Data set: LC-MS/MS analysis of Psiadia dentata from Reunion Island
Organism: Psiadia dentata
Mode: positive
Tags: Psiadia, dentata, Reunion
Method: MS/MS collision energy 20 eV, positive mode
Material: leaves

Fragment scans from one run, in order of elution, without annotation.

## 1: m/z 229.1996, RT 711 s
* 147.1162|100
* 95.0851|86
* 133.1009|68
* 109.1009|54
* 107.0857|48
* 173.1324|44
* 159.1165|44
* 81.0698|44
* 145.1008|42
* 119.0855|40
* 105.0695|38
* 135.1161|36
* 93.0697|36
* 131.0845|26
* 149.1327|21
* 187.1467|21
* 227.1791|19
* 97.1012|16
* 184.0990|14
* 121.1010|13
* 96.0886|13
* 55.0543|12
* 79.0550|11
* 160.1181|11
* 175.1486|11
* 185.1312|11
* 57.0701|10
* 91.0539|10

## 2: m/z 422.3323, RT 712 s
* 171.1379|100
* 229.1951|60
* 245.1902|51
* 287.2363|39
* 239.1479|37
* 299.2008|30
* 227.1793|29
* 285.2224|28
* 387.2522|28
* 281.1893|24
* 269.2259|20
* 303.2320|18
* 255.2116|17
* 273.1833|16
* 267.2101|15
* 201.1640|14
* 241.1588|14
* 257.2249|14
* 331.2262|14
* 230.1965|13
* 133.0858|13
* 246.1926|12
* 95.0856|12
* 173.1319|12
* 159.1160|12
* 241.1934|12
* 419.2759|11
* 109.1006|10

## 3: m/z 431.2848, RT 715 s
* 299.1999|100
* 399.2524|49
* 281.1895|44
* 397.2370|42
* 331.2260|35
* 241.1584|29
* 83.0489|27
* 431.2792|23
* 301.2165|23
* 273.1845|23
* 101.0593|22
* 300.2029|21
* 269.1902|19
* 213.1639|18
* 398.2405|15
* 297.1844|14
* 429.3191|14
* 400.2563|12
* 329.2102|12
* 241.1953|12
* 187.1115|12
* 199.1111|11
* 159.1172|10
* 253.1939|10
* 282.1943|10
* 239.1421|9
* 111.0807|8
* 313.2168|8

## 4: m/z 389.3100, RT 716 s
* 285.2208|100
* 287.2353|85
* 267.2088|81
* 257.2254|70
* 386.2917|51
* 286.2240|44
* 201.1618|44
* 386.2442|41
* 269.2256|38
* 227.1769|37
* 268.2145|36
* 135.1163|31
* 387.1582|31
* 95.0849|30
* 175.1483|29
* 229.1948|29
* 147.1161|28
* 189.1647|26
* 161.1325|25
* 199.1480|24
* 159.1147|24
* 258.2303|24
* 195.1229|23
* 121.1001|23
* 83.0485|23
* 288.2396|22
* 107.0854|22
* 109.1001|20

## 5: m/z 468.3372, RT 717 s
* 283.1743|100
* 133.0859|18
* 284.1781|13
* 177.1118|9
* 89.0593|7
* 239.1492|3

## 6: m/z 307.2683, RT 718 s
* 209.0448|100
* 304.2999|98
* 249.2199|84
* 101.0601|54
* 289.2527|50
* 286.2260|46
* 95.0850|43
* 107.0852|42
* 305.3033|42
* 91.0538|41
* 97.0645|41
* 109.1008|39
* 246.1911|36
* 305.1585|34
* 123.1157|33
* 135.1168|32
* 121.1004|32
* 81.0702|32
* 175.1487|30
* 99.0812|25
* 57.0695|25
* 212.2369|24
* 163.1478|24
* 59.0497|23
* 277.2498|23
* 148.1195|23
* 286.2488|23
* 85.0645|23

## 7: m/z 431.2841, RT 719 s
* 299.2005|100
* 399.2532|73
* 281.1900|58
* 331.2266|44
* 241.1588|36
* 431.2790|33
* 273.1847|31
* 83.0490|23
* 301.2161|23
* 300.2042|20
* 213.1640|19
* 400.2561|19
* 101.0596|17
* 269.1903|16
* 253.1953|14
* 397.2379|13
* 282.1936|12
* 111.0805|12
* 199.1117|12
* 313.2165|11
* 95.0854|11
* 241.1953|10
* 271.2052|10
* 187.1118|9
* 239.1431|9
* 159.1165|9
* 332.2302|8
* 109.1016|7

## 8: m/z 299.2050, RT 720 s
* 241.1582|100
* 281.1890|37
* 147.0805|30
* 223.1476|27
* 147.1174|23
* 145.1007|21
* 159.1170|20
* 285.2201|20
* 95.0855|19
* 245.1892|18
* 267.2095|17
* 161.0961|17
* 111.0804|16
* 133.1011|15
* 213.1633|15
* 107.0857|14
* 81.0702|14
* 95.0489|14
* 135.0807|14
* 242.1616|14
* 121.1008|13
* 119.0853|12
* 149.0960|12
* 259.2039|12
* 201.1635|12
* 131.0850|12
* 227.1799|12
* 173.0957|12

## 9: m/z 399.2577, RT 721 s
* 299.2005|100
* 241.1586|52
* 397.2374|50
* 281.1890|37
* 101.0599|32
* 399.2527|23
* 83.0490|23
* 297.1842|19
* 300.2034|19
* 269.1894|15
* 285.2212|13
* 187.1117|10
* 147.0802|10
* 273.2220|8
* 303.2309|8
* 199.1117|8
* 242.1616|8
* 282.1924|8
* 239.1426|7
* 245.1907|7
* 111.0802|7
* 95.0491|7
* 223.1479|6
* 147.1172|6
* 251.1793|5
* 217.1582|5
* 171.1380|5
* 255.2109|5

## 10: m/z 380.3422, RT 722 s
* 195.1224|100
* 133.0859|20
* 89.0594|15
* 196.1261|8
* 177.1118|7
* 338.3418|6
* 151.0961|6
* 107.0703|5

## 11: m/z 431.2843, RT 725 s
* 299.2004|100
* 399.2531|76
* 281.1900|59
* 331.2267|41
* 241.1585|37
* 431.2798|33
* 273.1846|31
* 213.1640|22
* 301.2157|21
* 300.2040|19
* 400.2571|19
* 83.0489|16
* 101.0596|14
* 269.1898|14
* 253.1949|13
* 111.0807|12
* 199.1116|12
* 282.1932|12
* 313.2157|11
* 187.1117|11
* 95.0853|10
* 159.1163|9
* 239.1431|9
* 271.2054|9
* 241.1953|9
* 332.2299|8
* 145.1014|7
* 109.1013|7

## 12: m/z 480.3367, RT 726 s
* 399.2529|100
* 299.2004|78
* 241.1587|51
* 400.2568|25
* 269.1899|22
* 300.2034|17
* 281.1897|12
* 273.1847|12
* 242.1620|8
* 331.2256|5
* 251.1791|4
* 401.2584|4
* 205.1588|4
* 301.2137|4
* 270.1935|4
* 217.1589|3
